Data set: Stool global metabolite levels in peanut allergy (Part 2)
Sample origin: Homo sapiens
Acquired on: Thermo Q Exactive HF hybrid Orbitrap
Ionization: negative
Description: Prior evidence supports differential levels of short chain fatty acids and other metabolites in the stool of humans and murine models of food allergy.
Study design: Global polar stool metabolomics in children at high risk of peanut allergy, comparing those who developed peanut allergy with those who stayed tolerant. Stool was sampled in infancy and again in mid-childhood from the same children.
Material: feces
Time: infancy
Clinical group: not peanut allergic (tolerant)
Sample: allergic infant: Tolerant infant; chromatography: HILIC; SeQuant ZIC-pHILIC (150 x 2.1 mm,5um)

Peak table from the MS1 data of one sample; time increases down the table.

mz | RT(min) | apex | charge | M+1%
93.0177 | 26.18 | 4.9e4 | - | -
556.8054 | 26.18 | 4.0e4 | - | -
161.0449 | 26.18 | 3.8e4 | - | -
91.0365 | 26.18 | 3.7e4 | - | -
129.0913 | 26.18 | 3.6e4 | - | -
101.0597 | 26.20 | 8.7e4 | - | -
88.0393 | 26.20 | 4.8e4 | - | -
100.9659 | 26.22 | 1.6e5 | - | -
100.0006 | 26.22 | 5.6e4 | - | -
117.0184 | 26.22 | 5.3e4 | - | -
166.9170 | 26.22 | 5.2e4 | - | -
101.9877 | 26.22 | 5.1e4 | - | -
102.9888 | 26.22 | 4.5e4 | - | -
685.7745 | 26.22 | 4.4e4 | - | -
91.0050 | 26.22 | 3.6e4 | - | -
111.0190 | 26.22 | 3.4e4 | - | -
612.7962 | 26.25 | 1.3e5 | - | -
228.9573 | 26.25 | 9.1e4 | - | -
167.9601 | 26.25 | 8.4e4 | - | -
174.9853 | 26.25 | 4.7e4 | - | -
101.0232 | 26.25 | 4.1e4 | - | -
96.9763 | 26.25 | 4.0e4 | - | -
134.9847 | 26.25 | 3.5e4 | - | -
347.8853 | 26.27 | 2.4e5 | 1 | 10
145.9828 | 26.27 | 1.4e5 | 1 | 9
506.8320 | 26.27 | 1.1e5 | - | -
122.9909 | 26.27 | 4.9e4 | - | -
546.8248 | 26.27 | 4.5e4 | - | -
188.9855 | 26.27 | 3.7e4 | - | -
367.8815 | 26.29 | 1.6e5 | - | -
440.8602 | 26.29 | 9.3e4 | - | -
168.9608 | 26.29 | 4.2e4 | - | -
930.6871 | 26.29 | 4.1e4 | - | -
130.0865 | 26.31 | 9.7e4 | - | -
250.9394 | 26.31 | 8.8e4 | - | -
824.7247 | 26.31 | 8.1e4 | - | -
440.8859 | 26.31 | 4.8e4 | - | -
665.7786 | 26.31 | 4.3e4 | - | -
738.7569 | 26.31 | 3.5e4 | - | -
84.9896 | 26.33 | 1.7e5 | - | -
312.9140 | 26.33 | 8.7e4 | - | -
150.9617 | 26.33 | 8.3e4 | - | -
268.9242 | 26.33 | 7.9e4 | - | -
378.8856 | 26.33 | 7.8e4 | - | -
718.7603 | 26.33 | 7.7e4 | - | -
484.8500 | 26.33 | 7.3e4 | - | -
190.9543 | 26.33 | 5.0e4 | - | -
336.8943 | 26.33 | 4.7e4 | - | -
200.9323 | 26.33 | 4.6e4 | - | -
105.9350 | 26.33 | 4.5e4 | - | -
165.0403 | 26.33 | 4.4e4 | - | -
128.9797 | 26.33 | 3.8e4 | - | -
91.0052 | 26.33 | 3.4e4 | - | -
115.0390 | 26.33 | 3.4e4 | - | -
124.0008 | 26.35 | 1.2e5 | - | -
356.9036 | 26.35 | 9.4e4 | - | -
116.0707 | 26.35 | 8.0e4 | - | -
129.0548 | 26.35 | 5.3e4 | - | -
168.9722 | 26.35 | 5.1e4 | - | -
559.8134 | 26.35 | 4.4e4 | - | -
89.0387 | 26.39 | 7.8e4 | - | -
88.0393 | 26.39 | 4.8e4 | - | -
122.9916 | 26.39 | 4.6e4 | - | -
101.9881 | 26.39 | 4.1e4 | - | -
100.9664 | 26.41 | 1.4e5 | - | -
89.0082 | 26.41 | 8.4e4 | - | -
124.0009 | 26.41 | 7.7e4 | - | -
144.9434 | 26.41 | 6.4e4 | - | -
100.0007 | 26.41 | 5.8e4 | - | -
122.9421 | 26.41 | 4.5e4 | - | -
94.9630 | 26.41 | 4.1e4 | - | -
128.0345 | 26.43 | 4.6e4 | - | -
93.0178 | 26.43 | 4.4e4 | - | -
389.8770 | 26.43 | 4.3e4 | - | -
80.9639 | 26.43 | 3.8e4 | - | -
100.9659 | 26.45 | 1.0e5 | - | -
87.0077 | 26.45 | 4.1e4 | - | -
111.0190 | 26.45 | 3.7e4 | - | -
200.9567 | 26.47 | 3.9e4 | - | -
115.0390 | 26.49 | 3.6e4 | - | -
101.0025 | 26.52 | 1.2e5 | - | -
101.0597 | 26.52 | 1.1e5 | - | -
89.0382 | 26.52 | 8.0e4 | - | -
101.9798 | 26.52 | 5.3e4 | - | -
101.0234 | 26.52 | 3.6e4 | - | -
129.0549 | 26.54 | 4.7e4 | - | -
91.0388 | 26.56 | 8.7e4 | - | -
92.0334 | 26.58 | 4.3e4 | - | -
89.0084 | 26.60 | 8.1e4 | - | -
128.0344 | 26.60 | 4.2e4 | - | -
172.9574 | 26.67 | 4.3e4 | - | -
91.0052 | 26.69 | 3.4e4 | - | -
101.9799 | 26.71 | 4.8e4 | - | -
467.8293 | 26.71 | 3.4e4 | - | -
291.8950 | 26.73 | 1.8e5 | - | -
238.9125 | 26.73 | 5.2e4 | - | -
258.9089 | 26.73 | 4.8e4 | - | -
129.0913 | 26.73 | 3.5e4 | - | -
101.0234 | 26.75 | 6.0e4 | - | -
500.8150 | 26.75 | 5.6e4 | - | -
